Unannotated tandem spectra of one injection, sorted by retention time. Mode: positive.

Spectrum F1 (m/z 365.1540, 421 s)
89.0655 <7>
105.0380 <9>
163.0828 <4>
215.0304 <5>
231.1535 <3>
243.1099 <3>
257.1583 <4>
275.1678 <15>
293.1767 <4>
365.1534 <100>

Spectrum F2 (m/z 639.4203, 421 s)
89.0636 <5>
121.0704 <4>
133.0919 <10>
144.0850 <4>
166.0985 <3>
177.1207 <6>
247.2174 <7>
291.2448 <4>
407.2246 <3>
451.2533 <3>
636.4078 <14>
636.9080 <11>
637.4105 <5>
639.4162 <100>

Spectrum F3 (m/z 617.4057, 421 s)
89.0639 <5>
121.0703 <5>
133.0921 <8>
144.0840 <3>
177.1197 <4>
247.2171 <6>
291.2444 <3>
319.2387 <4>
407.2223 <2>
451.2521 <2>
614.3932 <16>
614.8940 <10>
615.3952 <6>
617.4016 <100>

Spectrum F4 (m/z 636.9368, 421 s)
89.0644 <66>
121.0706 <43>
133.0920 <100>
144.0843 <29>
166.0992 <29>
177.1207 <47>
247.2175 <64>
291.2465 <53>
337.1212 <91>
338.1255 <34>
451.2517 <35>
495.2810 <25>
633.4513 <47>
634.4524 <36>

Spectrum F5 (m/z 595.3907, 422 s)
89.0647 <7>
121.0700 <5>
133.0925 <10>
144.0841 <3>
166.0986 <3>
177.1206 <4>
247.2175 <6>
291.2458 <4>
407.2242 <3>
451.2517 <3>
592.3786 <17>
592.8810 <10>
593.3814 <6>
595.3865 <100>

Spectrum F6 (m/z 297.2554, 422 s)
67.0582 <10>
79.0583 <9>
81.0734 <28>
93.0736 <10>
95.0900 <46>
107.0899 <8>
109.1062 <28>
121.1067 <7>
135.1228 <15>
153.1345 <8>
155.1490 <26>
169.1298 <100>
170.1331 <9>
279.2428 <8>

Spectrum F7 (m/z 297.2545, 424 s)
67.0581 <14>
81.0733 <49>
93.0737 <22>
95.0892 <46>
107.0893 <14>
109.1059 <30>
113.0626 <11>
121.1054 <15>
135.1219 <26>
155.1500 <30>
169.1289 <100>
169.1646 <26>
183.1454 <80>
251.2471 <15>

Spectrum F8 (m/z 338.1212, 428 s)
105.0370 <34>
131.0087 <20>
149.0165 <23>
149.0671 <21>
165.0723 <22>
174.0789 <39>
227.1175 <17>
255.1010 <46>
273.1137 <90>
285.1862 <21>
303.1960 <100>
321.2093 <22>
335.2072 <23>
338.1207 <88>

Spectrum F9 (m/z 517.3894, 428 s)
89.0629 <5>
133.0915 <2>
144.0852 <1>
155.1078 <1>
166.0971 <1>
177.1193 <2>
227.1342 <1>
275.1183 <1>
277.1084 <1>
289.1747 <1>
321.1383 <1>
371.2250 <1>
515.3370 <2>
517.3925 <100>

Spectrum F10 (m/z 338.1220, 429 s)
105.0389 <30>
149.0173 <24>
189.0495 <28>
255.0994 <23>
273.1118 <36>
285.1855 <38>
296.2745 <23>
303.1956 <100>
321.2216 <23>
335.2023 <25>
338.1212 <87>

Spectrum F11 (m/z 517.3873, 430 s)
89.0638 <5>
102.0726 <2>
133.0915 <8>
144.0831 <2>
166.0963 <2>
177.1189 <5>
207.0603 <2>
221.1463 <2>
251.0875 <2>
277.1091 <2>
494.8379 <1>
515.3349 <3>
515.3882 <2>
517.3931 <100>

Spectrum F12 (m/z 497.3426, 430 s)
85.1037 <3>
89.0641 <9>
133.0911 <9>
177.1200 <6>
241.2265 <9>
317.1939 <3>
339.2328 <4>
340.2366 <3>
357.2470 <4>
494.3334 <25>
494.8349 <22>
495.3368 <8>
495.8376 <4>
497.3426 <100>

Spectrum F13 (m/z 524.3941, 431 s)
86.1012 <7>
89.0633 <5>
104.1115 <25>
125.0052 <5>
133.0911 <10>
177.1195 <4>
184.0814 <100>
185.0838 <6>
241.2262 <4>
341.3202 <9>
506.3846 <4>
521.3350 <5>
522.3394 <4>
524.3934 <24>

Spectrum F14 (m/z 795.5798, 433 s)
89.0636 <1>
133.0914 <1>
177.1196 <1>
323.2694 <1>
792.6331 <1>
793.5624 <2>
795.5798 <100>

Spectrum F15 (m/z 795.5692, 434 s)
89.0625 <1>
133.0903 <1>
177.1166 <1>
347.2458 <1>
347.7504 <1>
792.6243 <1>
793.5598 <1>
795.5706 <100>

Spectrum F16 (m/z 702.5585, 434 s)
85.1039 <14>
89.0623 <52>
117.0941 <10>
133.0897 <100>
134.0925 <7>
177.1174 <59>
221.1455 <16>
265.1717 <7>
315.2994 <12>
365.1492 <10>
503.3231 <11>
685.5308 <26>
686.5341 <12>
702.5588 <57>

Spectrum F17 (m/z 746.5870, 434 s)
85.1053 <11>
89.0628 <41>
117.0941 <8>
127.1518 <9>
133.0897 <100>
134.0933 <10>
177.1173 <59>
221.1459 <16>
265.1722 <9>
271.2725 <7>
315.2995 <11>
729.5607 <28>
730.5662 <13>
746.5859 <69>

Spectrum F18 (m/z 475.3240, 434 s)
89.0629 <11>
133.0900 <14>
217.1331 <9>
223.0552 <6>
251.0862 <4>
303.1949 <12>
322.2379 <11>
322.7380 <5>
359.2223 <7>
377.2305 <6>
472.3134 <44>
472.8157 <28>
473.3600 <61>
475.3218 <100>

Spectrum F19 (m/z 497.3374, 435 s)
89.0624 <10>
131.0048 <4>
133.0901 <9>
149.0159 <4>
177.1175 <5>
196.1182 <5>
251.0882 <3>
303.1964 <4>
335.1983 <4>
347.2483 <5>
494.3272 <37>
494.8283 <20>
495.3318 <10>
497.3361 <100>

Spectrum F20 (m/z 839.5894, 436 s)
89.0612 <1>
133.0886 <1>
177.1133 <1>
836.6404 <1>
837.5724 <1>
839.5894 <100>

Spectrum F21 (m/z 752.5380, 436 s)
751.5345 <100>
752.5385 <39>

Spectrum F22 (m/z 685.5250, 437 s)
71.0882 <7>
85.1034 <14>
87.0457 <7>
89.0616 <65>
113.1361 <7>
117.0936 <8>
127.1508 <9>
133.0883 <100>
134.0920 <6>
177.1155 <48>
221.1435 <13>
503.3183 <6>
683.4327 <7>
685.5280 <5>

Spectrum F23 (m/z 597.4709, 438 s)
85.1024 <16>
89.0614 <55>
99.1182 <6>
113.1355 <9>
117.0927 <6>
133.0885 <100>
134.0920 <8>
177.1163 <35>
221.1416 <7>
233.0829 <6>
318.2119 <5>
381.1013 <6>
415.2596 <6>
595.3953 <8>

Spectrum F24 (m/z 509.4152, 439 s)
71.0888 <14>
85.1033 <27>
89.0618 <100>
133.0883 <96>
134.0908 <11>
177.1142 <39>
239.1537 <7>
283.1813 <7>
289.1668 <8>
333.1865 <13>
340.2263 <8>
377.2249 <12>
483.2973 <8>
507.3435 <20>

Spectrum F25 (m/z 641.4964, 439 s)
71.0871 <6>
85.1027 <12>
87.0471 <7>
89.0620 <67>
99.1192 <8>
113.1345 <5>
127.1499 <5>
133.0887 <100>
134.0915 <6>
177.1156 <38>
221.1441 <10>
315.3018 <5>
340.2256 <8>
459.2882 <7>

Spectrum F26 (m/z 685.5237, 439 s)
85.1030 <15>
89.0616 <58>
113.1343 <7>
117.0937 <9>
127.1516 <9>
131.0736 <7>
133.0882 <100>
134.0912 <8>
177.1152 <42>
183.2148 <6>
221.1429 <8>
355.2884 <7>
362.2389 <7>
636.4187 <7>

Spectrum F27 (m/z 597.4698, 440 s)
71.0872 <8>
85.1024 <15>
87.0455 <7>
89.0616 <65>
97.1042 <5>
111.1188 <5>
113.1355 <5>
117.0938 <8>
127.1525 <6>
133.0884 <100>
134.0909 <6>
177.1150 <44>
221.1416 <9>
415.2642 <6>

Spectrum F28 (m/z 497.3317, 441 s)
85.1043 <4>
89.0612 <15>
124.0831 <3>
133.0886 <18>
177.1156 <12>
251.0857 <3>
277.1005 <3>
459.3122 <4>
472.3095 <3>
494.3227 <40>
494.8238 <34>
495.3243 <12>
495.8265 <4>
497.3303 <100>

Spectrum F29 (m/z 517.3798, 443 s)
89.0620 <1>
133.0892 <1>
144.0811 <1>
177.1167 <1>
331.2215 <1>
419.2784 <1>
515.3661 <1>
517.3820 <100>

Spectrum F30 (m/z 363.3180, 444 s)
71.0881 <15>
85.1036 <22>
89.0618 <100>
133.0890 <40>
151.0978 <13>
161.0679 <9>
181.0414 <9>
195.1279 <16>
207.0577 <23>
233.0720 <22>
251.0851 <33>
277.1010 <25>
321.1308 <9>
340.2264 <14>

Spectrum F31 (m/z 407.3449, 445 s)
85.1030 <20>
89.0616 <100>
133.0892 <41>
149.0621 <20>
161.0659 <29>
163.0297 <18>
181.0451 <19>
207.0579 <47>
233.0737 <36>
251.0850 <70>
277.1019 <63>
321.1296 <22>
365.1537 <20>
384.2536 <62>

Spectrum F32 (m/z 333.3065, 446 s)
71.0873 <4>
85.1041 <4>
89.0616 <11>
91.0560 <75>
92.0590 <7>
105.0327 <3>
133.0895 <3>
149.0622 <15>
150.0661 <2>
151.0981 <3>
240.2733 <100>
241.2763 <21>
329.2036 <2>
331.2302 <2>

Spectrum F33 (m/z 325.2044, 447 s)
107.0878 <3>
135.1197 <3>
179.0020 <7>
205.0166 <4>
251.0471 <4>
269.1398 <11>
325.2049 <100>

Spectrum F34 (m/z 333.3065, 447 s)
71.0878 <5>
85.1029 <6>
89.0620 <11>
91.0563 <99>
92.0613 <3>
105.0349 <10>
133.0883 <3>
149.0144 <3>
149.0618 <20>
151.0990 <7>
240.2732 <100>
241.2744 <19>
311.1977 <5>
329.2072 <4>

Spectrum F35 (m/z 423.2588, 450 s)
89.0615 <1>
134.9866 <11>
152.9975 <49>
154.0010 <2>
162.9819 <34>
163.9849 <1>
171.0082 <2>
180.9928 <100>
181.9966 <4>
199.0036 <17>
237.0562 <4>
255.0674 <1>
311.1314 <1>

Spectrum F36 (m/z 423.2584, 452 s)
85.1029 <2>
89.0608 <4>
133.0877 <3>
134.9862 <13>
152.9973 <52>
154.0006 <2>
162.9817 <36>
171.0078 <2>
180.9926 <100>
181.9966 <5>
199.0037 <19>
237.0559 <5>
255.0667 <2>
311.1316 <1>

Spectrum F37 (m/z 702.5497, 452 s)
85.1031 <7>
89.0616 <44>
117.0927 <7>
133.0879 <100>
134.0919 <7>
177.1151 <59>
183.2136 <22>
221.1430 <11>
271.2675 <13>
315.2943 <11>
503.3161 <14>
685.5240 <23>
686.5284 <8>
702.5493 <41>

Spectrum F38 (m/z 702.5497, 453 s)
85.1030 <11>
89.0615 <56>
117.0930 <7>
127.1504 <8>
133.0878 <100>
134.0914 <7>
177.1148 <52>
183.2139 <19>
221.1422 <13>
271.2676 <11>
503.3148 <11>
685.5233 <22>
686.5246 <8>
702.5499 <35>

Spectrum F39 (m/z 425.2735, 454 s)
85.1036 <2>
89.0612 <5>
133.0881 <3>
134.9860 <12>
149.0143 <2>
152.9968 <46>
162.9811 <29>
180.9926 <100>
181.9946 <2>
199.0030 <18>
237.0546 <3>
252.1754 <4>
337.2113 <4>
425.2740 <48>

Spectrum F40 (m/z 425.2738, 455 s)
89.0598 <4>
109.1041 <2>
133.0886 <3>
134.0950 <4>
134.9864 <13>
152.9980 <53>
162.9818 <35>
180.9922 <100>
181.9974 <4>
199.0037 <16>
252.1730 <2>
337.2119 <3>
387.2300 <3>
425.2742 <50>

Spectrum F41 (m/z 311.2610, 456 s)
105.0343 <56>
107.0505 <5>
109.1038 <5>
149.0617 <100>
311.2607 <40>

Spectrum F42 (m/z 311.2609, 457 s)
105.0340 <44>
149.0618 <100>
282.8577 <7>
311.2617 <29>

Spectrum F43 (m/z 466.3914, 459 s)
71.0890 <7>
85.1032 <13>
89.0614 <100>
133.0881 <70>
134.0893 <7>
149.1346 <5>
177.1126 <18>
195.1239 <5>
239.1579 <9>
283.1794 <12>
463.2225 <6>
463.3078 <7>
464.2205 <8>
464.3188 <5>

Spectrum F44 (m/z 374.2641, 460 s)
81.0717 <10>
89.0618 <10>
95.0866 <14>
109.1027 <8>
131.0032 <25>
133.0881 <7>
149.0140 <31>
167.0248 <20>
206.1265 <6>
263.2405 <12>
319.2013 <16>
337.2106 <100>
338.2115 <19>
355.2205 <18>

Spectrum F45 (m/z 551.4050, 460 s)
131.0036 <15>
149.0133 <21>
167.0255 <15>
197.1229 <34>
206.1281 <28>
243.1457 <13>
319.1980 <14>
337.2093 <78>
338.2150 <14>
355.2206 <13>
374.2636 <100>
374.7661 <50>
375.2646 <15>
393.2376 <11>

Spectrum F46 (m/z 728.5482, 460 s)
197.1217 <7>
206.1281 <7>
243.1464 <6>
263.2403 <3>
337.2102 <9>
337.2776 <2>
338.2144 <2>
374.2639 <100>
374.7654 <49>
375.2672 <14>
376.2601 <2>
377.2717 <91>
378.2753 <16>
393.2369 <2>

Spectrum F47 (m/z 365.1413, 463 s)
145.1035 <4>
159.1189 <4>
213.1667 <4>
243.1030 <9>
299.1324 <4>
317.1827 <27>
318.1851 <6>
319.1582 <7>
335.1950 <34>
336.1957 <6>
337.1726 <5>
337.2023 <5>
353.2008 <4>
365.1418 <100>

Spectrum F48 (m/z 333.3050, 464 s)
85.1014 <3>
89.0614 <5>
95.0868 <2>
105.0339 <24>
106.0374 <3>
149.0129 <3>
149.0611 <100>
150.0641 <10>
151.0972 <4>
165.0011 <3>
167.0185 <4>
174.9914 <2>
240.2732 <4>
331.1491 <2>

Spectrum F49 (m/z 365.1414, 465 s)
93.0702 <3>
105.0351 <4>
119.0867 <4>
133.1005 <3>
174.9923 <4>
243.1023 <7>
299.1351 <5>
317.1833 <15>
319.1612 <6>
335.1935 <20>
336.1990 <5>
337.2021 <3>
365.1412 <100>

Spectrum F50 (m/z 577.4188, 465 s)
337.1067 <1>
397.3522 <43>
398.3560 <13>
399.3593 <2>
415.3622 <2>
575.4213 <100>

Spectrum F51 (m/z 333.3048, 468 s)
71.0876 <5>
85.1007 <7>
89.0617 <48>
91.0596 <4>
98.9762 <6>
105.0351 <16>
116.9865 <5>
133.0872 <10>
149.0619 <100>
150.0649 <7>
151.0984 <21>
158.9994 <3>
177.0086 <4>
316.2995 <5>

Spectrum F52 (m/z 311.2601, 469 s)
105.0338 <33>
149.0614 <65>
311.2601 <100>

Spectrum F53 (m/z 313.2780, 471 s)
79.0567 <2>
81.0712 <4>
83.0868 <3>
85.1036 <4>
95.0878 <10>
103.0768 <2>
105.0340 <36>
109.1030 <8>
149.0615 <100>
150.0652 <5>
239.2421 <2>
257.2502 <7>
311.2596 <6>
313.2780 <29>

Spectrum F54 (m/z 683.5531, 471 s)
112.0296 <4>
121.0346 <1>
223.0514 <2>
231.1458 <15>
350.2626 <28>
350.7646 <13>
351.2660 <4>
353.2708 <100>
354.2744 <22>
355.2772 <3>
387.2474 <2>

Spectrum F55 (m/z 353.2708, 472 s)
93.0224 <27>
95.0875 <17>
112.0291 <69>
121.0343 <27>
131.0034 <62>
149.0131 <65>
167.0251 <31>
223.0516 <59>
313.2095 <44>
314.2109 <24>
331.2198 <100>
332.2213 <65>
351.2184 <17>
353.2692 <60>

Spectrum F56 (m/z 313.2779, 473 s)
67.0571 <2>
71.0869 <3>
81.0722 <5>
83.0864 <3>
85.1023 <5>
95.0860 <9>
97.1029 <2>
105.0348 <35>
109.1026 <3>
149.0609 <100>
150.0651 <7>
257.2503 <5>
311.2564 <3>
313.2780 <17>

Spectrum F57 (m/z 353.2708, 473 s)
93.0194 <16>
95.0872 <16>
112.0304 <71>
131.0037 <66>
149.0132 <55>
150.0177 <15>
167.0247 <59>
223.0499 <64>
224.0575 <21>
313.2084 <61>
314.2129 <24>
331.2210 <100>
332.2240 <40>
353.2723 <32>

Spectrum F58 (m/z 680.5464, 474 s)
112.0294 <7>
223.0521 <4>
231.1455 <26>
337.1093 <14>
350.2634 <44>
350.7640 <18>
351.2654 <5>
353.2708 <100>
354.2736 <15>
365.1411 <25>
366.1443 <5>
387.2473 <3>
677.4901 <12>
678.4932 <7>

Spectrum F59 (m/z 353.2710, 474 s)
105.0350 <52>
112.0307 <52>
116.9869 <24>
131.0027 <41>
149.0136 <61>
151.0778 <25>
167.0185 <34>
223.0516 <36>
313.2066 <39>
314.2130 <50>
331.2206 <100>
332.2278 <44>
351.2151 <54>
353.2704 <24>

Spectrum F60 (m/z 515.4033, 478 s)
112.0295 <23>
149.0130 <14>
167.0252 <10>
223.0512 <28>
231.1463 <61>
240.1514 <10>
313.2083 <18>
331.2194 <51>
332.2220 <10>
350.2624 <100>
350.7642 <52>
351.2655 <14>
387.2479 <38>
405.2575 <16>

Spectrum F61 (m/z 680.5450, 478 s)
231.1459 <5>
240.1509 <1>
331.2208 <1>
350.2628 <30>
350.7648 <12>
351.2658 <3>
353.2707 <100>
354.2741 <15>
359.2679 <1>
365.1400 <1>
387.2470 <2>

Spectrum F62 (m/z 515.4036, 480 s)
112.0296 <26>
131.0033 <11>
149.0135 <19>
167.0247 <12>
223.0522 <37>
231.1452 <57>
240.1526 <10>
313.2099 <21>
331.2203 <56>
350.2632 <100>
350.7635 <46>
387.2452 <36>
388.2514 <9>
405.2570 <21>

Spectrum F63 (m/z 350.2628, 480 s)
81.0696 <5>
85.1010 <5>
112.0300 <14>
121.0340 <10>
131.0031 <21>
149.0135 <34>
167.0249 <23>
223.0489 <29>
231.1444 <7>
295.1947 <9>
313.2093 <44>
313.2774 <8>
331.2196 <100>
332.2220 <16>

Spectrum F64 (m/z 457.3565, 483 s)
95.0871 <1>
123.1161 <1>
175.1503 <1>
187.1523 <1>
193.1620 <1>
203.1462 <1>
417.2819 <2>
421.3499 <6>
422.3516 <2>
437.3481 <2>
438.3486 <1>
439.3627 <3>
455.3576 <14>
457.3551 <100>

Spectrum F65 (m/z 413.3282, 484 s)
133.1010 <1>
159.1176 <1>
289.1216 <2>
331.2169 <1>
355.1989 <1>
387.2333 <1>
401.2476 <2>
402.2578 <1>
411.3664 <1>
413.3282 <100>

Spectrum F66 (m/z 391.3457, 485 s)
173.0965 <19>
183.1188 <13>
199.1127 <100>
209.1334 <17>
223.1133 <12>
223.1512 <23>
227.1455 <13>
237.1292 <39>
251.1465 <17>
264.1536 <11>
265.1612 <42>
335.2777 <14>
349.2942 <13>
377.2880 <67>

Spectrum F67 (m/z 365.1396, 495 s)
81.0722 <4>
95.0859 <5>
107.0834 <4>
109.1032 <7>
131.0859 <4>
133.1005 <6>
145.1027 <5>
147.1200 <7>
157.1033 <11>
159.1176 <6>
163.1523 <4>
243.1007 <7>
337.2082 <6>
365.1385 <100>

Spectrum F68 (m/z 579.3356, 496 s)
152.9957 <6>
162.9805 <8>
180.9910 <46>
199.0015 <10>
216.9908 <6>
219.0073 <8>
235.0028 <32>
237.0538 <10>
244.9868 <16>
262.9977 <100>
264.0008 <9>
319.0614 <13>
375.1258 <5>
449.2016 <5>

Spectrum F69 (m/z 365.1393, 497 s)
95.0847 <5>
105.0329 <4>
147.1197 <3>
243.0984 <4>
337.2043 <4>
365.1393 <100>

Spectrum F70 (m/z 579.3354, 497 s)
152.9955 <7>
162.9809 <6>
180.9910 <45>
199.0012 <9>
216.9908 <8>
219.0066 <12>
235.0020 <35>
237.0539 <9>
244.9863 <15>
262.9974 <100>
264.0015 <8>
319.0609 <12>
375.1225 <6>
449.1977 <6>

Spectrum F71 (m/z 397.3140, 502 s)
81.0703 <3>
145.1021 <7>
158.0749 <5>
171.0811 <13>
173.0974 <100>
174.1004 <10>
187.1120 <5>
199.1135 <6>
211.1138 <4>
213.1289 <7>
225.1293 <7>
379.3045 <11>
380.3119 <7>
397.3086 <4>

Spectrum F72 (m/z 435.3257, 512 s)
93.0694 <3>
95.0852 <3>
107.0870 <4>
109.1027 <4>
121.1005 <3>
133.1015 <3>
135.1183 <5>
147.1208 <5>
197.0110 <3>
198.9904 <3>
432.3521 <4>
433.2902 <11>
433.3655 <3>
435.3274 <100>

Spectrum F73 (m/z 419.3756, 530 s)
85.1024 <100>
89.0591 <50>
180.9918 <52>
416.3666 <37>

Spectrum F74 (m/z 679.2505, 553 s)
111.1156 <2>
163.0754 <6>
303.3048 <3>
304.3079 <2>
321.3164 <3>
322.3191 <3>
337.1046 <48>
338.1072 <11>
338.3405 <20>
339.3455 <8>
365.1362 <100>
366.1382 <24>
367.1432 <3>
677.4686 <2>

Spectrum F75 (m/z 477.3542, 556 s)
115.0761 <4>
475.3757 <3>
477.3556 <100>

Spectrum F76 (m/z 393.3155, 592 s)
95.0860 <8>
107.0834 <5>
109.1009 <9>
131.0847 <5>
145.1005 <6>
159.1158 <7>
172.0875 <14>
185.0977 <6>
187.1114 <100>
188.1163 <13>
193.1963 <6>
201.1295 <6>
227.1427 <5>
393.3137 <10>

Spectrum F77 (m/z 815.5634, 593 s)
117.0913 <6>
157.1063 <3>
175.1334 <5>
233.1756 <4>
389.2514 <5>
447.2921 <6>
505.3332 <6>
563.3745 <5>
621.4199 <7>
634.5820 <6>
652.5883 <5>
737.5042 <5>
795.5423 <4>
815.5639 <100>

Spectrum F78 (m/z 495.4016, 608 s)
133.0983 <3>
175.1092 <2>
193.1207 <2>
226.8920 <2>
309.8179 <3>
318.7871 <5>
336.8039 <3>
354.8111 <3>
363.7839 <2>
381.8001 <4>
426.8003 <3>
493.3482 <2>
493.3852 <2>
495.4019 <100>

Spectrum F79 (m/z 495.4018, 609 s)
133.1000 <4>
187.0347 <4>
215.1017 <3>
308.8075 <3>
318.7892 <5>
336.8042 <10>
354.8094 <4>
363.7902 <4>
381.8007 <8>
397.8048 <3>
408.7893 <4>
426.7961 <5>
493.3497 <5>
495.4020 <100>

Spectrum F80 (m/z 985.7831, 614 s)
602.4554 <100>
602.9574 <85>
603.4556 <80>
603.9559 <49>
604.4563 <23>
608.4627 <13>
608.9642 <15>
611.4615 <12>
611.9631 <10>
793.6180 <28>
794.1193 <36>
794.6189 <32>
795.1201 <23>
795.6207 <12>

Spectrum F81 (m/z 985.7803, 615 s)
602.4548 <100>
602.9555 <85>
603.4554 <76>
603.9570 <47>
604.4569 <24>
604.9525 <10>
611.4608 <11>
611.9606 <11>
612.4603 <9>
793.6146 <26>
794.1204 <31>
794.6169 <32>
795.1182 <25>
795.6179 <13>

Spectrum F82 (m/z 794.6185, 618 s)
383.3314 <22>
420.2969 <11>
602.4545 <100>
602.9583 <65>
603.4569 <74>
603.9555 <44>
604.4594 <26>
604.9595 <12>
611.4608 <13>
611.9621 <13>
612.4636 <20>
612.9633 <17>
613.4635 <11>
613.9683 <9>

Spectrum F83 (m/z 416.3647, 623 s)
122.0726 <3>
123.0796 <3>
138.0680 <1>
150.0668 <21>
151.0749 <100>
152.0806 <15>
163.0760 <1>
164.0829 <3>
177.0905 <5>
191.1062 <18>
192.1093 <2>
205.1212 <2>
416.3654 <31>

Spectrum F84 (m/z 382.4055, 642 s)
81.0704 <5>
88.0745 <3>
102.0922 <3>
107.0482 <2>
116.1066 <2>
133.1009 <2>
135.1175 <2>
145.1018 <3>
147.1180 <2>
149.1293 <2>
157.1007 <5>
161.1338 <2>
186.1831 <3>
382.4039 <100>

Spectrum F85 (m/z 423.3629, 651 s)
123.1165 <7>
145.1002 <9>
152.9951 <28>
159.1169 <8>
162.9772 <31>
180.9891 <100>
198.9987 <8>
200.2040 <9>
215.1437 <7>
228.2303 <8>
256.2601 <21>
407.3545 <6>
421.2025 <8>
423.3604 <34>

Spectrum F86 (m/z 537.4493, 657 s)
236.2359 <4>
252.2673 <7>
264.2686 <47>
265.2728 <8>
282.2791 <14>
309.8141 <3>
318.7945 <2>
336.8050 <3>
354.8127 <2>
381.8026 <4>
408.7942 <2>
426.8014 <5>
444.8067 <2>
537.4490 <100>

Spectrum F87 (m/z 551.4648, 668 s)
264.2708 <2>
309.2791 <12>
310.2827 <2>
549.4145 <1>
551.4647 <100>

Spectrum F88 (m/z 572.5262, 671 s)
85.1006 <1>
95.0852 <1>
109.1047 <1>
121.1009 <1>
227.1996 <11>
228.2047 <2>
255.2322 <13>
256.2335 <3>
265.2498 <1>
283.2626 <2>
309.2785 <100>
310.2814 <24>
311.2830 <3>

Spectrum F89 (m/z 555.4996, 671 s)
135.1152 <1>
139.0755 <1>
250.2539 <2>
264.2682 <13>
265.2739 <2>
268.2635 <1>
282.2817 <3>
309.2785 <100>
310.2821 <21>
311.2835 <1>
552.4096 <1>
552.4664 <12>
553.2844 <1>
553.4738 <4>

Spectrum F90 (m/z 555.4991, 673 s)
250.2607 <3>
264.2686 <10>
265.2722 <3>
282.2821 <4>
309.2782 <100>
310.2401 <3>
310.2823 <19>
311.2804 <3>
552.4739 <13>
553.4744 <6>

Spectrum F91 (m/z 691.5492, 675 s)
255.2296 <1>
307.2642 <1>
308.2674 <1>
691.5493 <100>

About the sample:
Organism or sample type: Homo sapiens
Acquired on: maXis
Preparation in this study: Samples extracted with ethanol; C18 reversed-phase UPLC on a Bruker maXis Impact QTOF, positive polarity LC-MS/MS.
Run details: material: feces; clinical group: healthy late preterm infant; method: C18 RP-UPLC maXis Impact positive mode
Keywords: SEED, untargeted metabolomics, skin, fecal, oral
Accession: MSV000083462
